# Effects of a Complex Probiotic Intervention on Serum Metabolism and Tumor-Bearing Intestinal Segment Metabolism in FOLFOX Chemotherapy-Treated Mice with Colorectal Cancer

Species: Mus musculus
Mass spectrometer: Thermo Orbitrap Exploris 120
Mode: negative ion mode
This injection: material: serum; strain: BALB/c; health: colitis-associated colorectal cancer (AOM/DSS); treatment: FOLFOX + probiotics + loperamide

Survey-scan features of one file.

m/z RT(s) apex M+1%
105.019 103 3.0e5 -
372.084 103 2.8e5 -
323.221 103 2.5e5 -
90.027 103 2.0e5 -
659.054 103 2.0e5 -
311.222 103 1.6e6 30
287.089 103 1.3e6 -
883.617 103 1.1e6 47
82.282 103 1.1e6 -
883.528 103 9.5e5 -
191.019 103 9.2e5 -
226.995 103 9.1e5 -
81.724 103 8.9e5 -
606.310 103 8.2e5 -
122.975 103 7.9e5 -
685.526 103 7.6e5 49
586.365 103 7.3e5 36
217.029 103 7.0e5 -
749.534 103 6.4e5 -
546.390 103 6.2e5 38
165.019 103 5.7e5 -
191.074 103 5.7e5 -
593.271 103 5.5e5 -
369.227 103 5.4e5 -
739.445 103 5.0e5 -
226.011 103 4.9e5 -
809.451 103 4.5e5 -
119.946 103 4.4e5 -
614.394 103 4.2e5 -
135.894 103 4.2e5 -
167.034 103 4.0e5 -
823.519 103 3.8e5 59
227.043 103 3.6e5 -
715.574 103 3.6e5 -
80.391 103 3.5e5 -
871.423 103 3.4e5 -
215.001 103 3.4e5 -
945.561 103 3.2e5 -
869.422 103 3.1e5 -
212.001 103 2.9e5 -
541.255 103 2.9e5 -
521.379 103 2.8e5 -
841.492 103 2.7e5 -
154.947 103 2.6e5 -
216.017 103 2.5e5 -
82.393 103 2.2e5 -
329.151 103 2.1e5 -
762.539 104 2.0e6 -
373.149 104 1.4e6 -
185.021 104 1.4e6 -
275.103 104 1.3e6 -
617.271 104 1.1e6 33
750.538 104 9.8e5 -
279.134 104 8.8e5 -
84.951 104 5.9e5 -
778.569 104 5.4e5 -
183.102 104 5.2e5 -
283.986 104 4.9e5 -
187.018 104 4.6e5 -
163.039 104 4.4e5 -
542.336 104 3.9e5 -
119.034 104 3.4e5 -
838.485 104 3.1e5 -
257.138 104 2.7e5 -
197.021 104 2.5e5 -
676.234 104 2.5e5 -
870.677 104 2.5e5 -
200.032 104 2.2e5 -
787.594 105 1.4e6 58
298.069 105 1.0e6 -
496.245 105 9.9e5 42
163.061 105 8.5e5 -
871.687 105 8.4e5 60
99.008 105 4.6e5 -
660.258 105 3.6e5 -
145.050 105 3.4e5 -
87.045 105 3.4e5 -
631.333 105 3.4e5 -
662.255 105 3.1e5 -
843.658 105 2.7e5 -
519.363 105 2.3e5 -
320.153 105 2.3e5 -
415.159 105 1.5e6 21
223.075 105 1.1e6 -
775.593 105 8.5e5 59
520.375 105 7.7e5 -
805.604 105 6.6e5 -
577.299 105 5.2e5 -
822.511 105 4.8e5 -
835.513 105 3.8e5 -
923.591 105 3.3e5 -
116.972 105 3.2e5 -
303.216 105 2.2e5 -
138.019 105 1.8e5 -
180.033 106 1.9e6 -
721.381 106 1.9e6 47
84.732 106 1.5e6 -
745.381 106 1.2e6 -
878.599 106 1.1e6 -
216.024 106 1.1e6 -
112.985 106 1.0e6 -
219.058 106 9.3e5 -
129.055 106 7.2e5 -
133.050 106 4.4e5 -
744.562 106 3.4e5 -
84.843 106 3.4e5 -
573.350 106 3.3e5 -
277.216 106 3.0e5 -
638.255 106 2.3e5 -
485.090 106 2.3e5 -
187.037 106 1.9e5 -
514.257 106 1.6e5 -
176.038 107 1.7e6 -
629.319 107 1.7e6 33
701.412 107 1.6e6 50
182.075 107 1.5e6 -
189.058 107 1.4e6 -
181.086 107 1.4e6 -
184.097 107 1.2e6 -
280.235 107 1.0e6 -
843.581 107 7.2e5 -
706.444 107 6.7e5 -
819.538 107 6.4e5 51
726.412 107 5.8e5 -
552.307 107 5.7e5 48
750.413 107 4.8e5 -
84.396 107 3.5e5 -
221.154 107 2.2e5 -
1131.805 107 1.9e5 -
265.118 107 2.1e6 -
429.240 107 1.1e6 22
816.573 107 5.7e5 51
699.397 107 5.0e5 -
673.527 107 4.8e5 -
130.087 107 4.3e5 -
162.022 107 3.3e5 -
1145.625 107 3.2e5 95
936.595 107 3.1e5 -
566.381 107 2.9e5 -
83.063 107 2.8e5 -
508.339 108 1.6e6 -
596.391 108 1.4e6 -
531.316 108 9.1e5 -
616.468 108 6.8e5 -
518.359 108 6.7e5 -
607.336 108 6.4e5 -
636.259 108 5.8e5 34
616.291 108 4.8e5 -
473.144 108 4.6e5 -
640.334 108 4.2e5 -
1126.659 108 4.2e5 104
640.410 108 3.6e5 -
975.571 108 3.1e5 -
530.323 108 2.9e5 -
489.251 108 2.3e5 -
669.446 108 2.0e5 -
666.469 109 2.0e6 36
1101.652 109 1.7e6 55
642.425 109 1.3e6 36
1081.683 109 1.3e6 54
1099.638 109 1.1e6 69
356.097 109 7.7e5 -
131.034 109 5.9e5 -
151.039 109 5.8e5 -
1121.628 109 5.7e5 63
146.965 109 4.8e5 -
794.352 109 4.8e5 -
614.275 109 4.0e5 -
594.376 109 3.9e5 -
816.337 109 3.6e5 -
601.333 109 3.2e5 -
187.097 109 3.1e5 -
652.233 109 3.0e5 -
325.088 109 2.9e5 -
536.385 109 2.7e5 -
297.242 109 2.6e5 -
351.253 109 2.5e5 -
624.386 109 2.4e5 -
914.609 109 2.4e5 -
197.092 109 2.4e5 -
700.322 109 2.3e5 -
865.651 109 2.2e5 -
889.697 109 2.1e5 -
516.304 109 1.9e5 -
115.040 109 1.5e6 -
193.050 109 1.2e6 -
94.980 109 1.2e6 -
435.250 109 8.9e5 -
437.266 109 8.7e5 -
1125.713 109 7.6e5 52
514.305 109 6.3e5 -
662.361 109 5.6e5 54
796.368 109 5.4e5 -
179.988 109 3.6e5 -
490.292 109 3.4e5 -
638.319 109 3.4e5 -
490.328 109 3.3e5 -
459.250 109 2.8e5 -
616.392 109 2.7e5 -
638.402 109 2.3e5 -
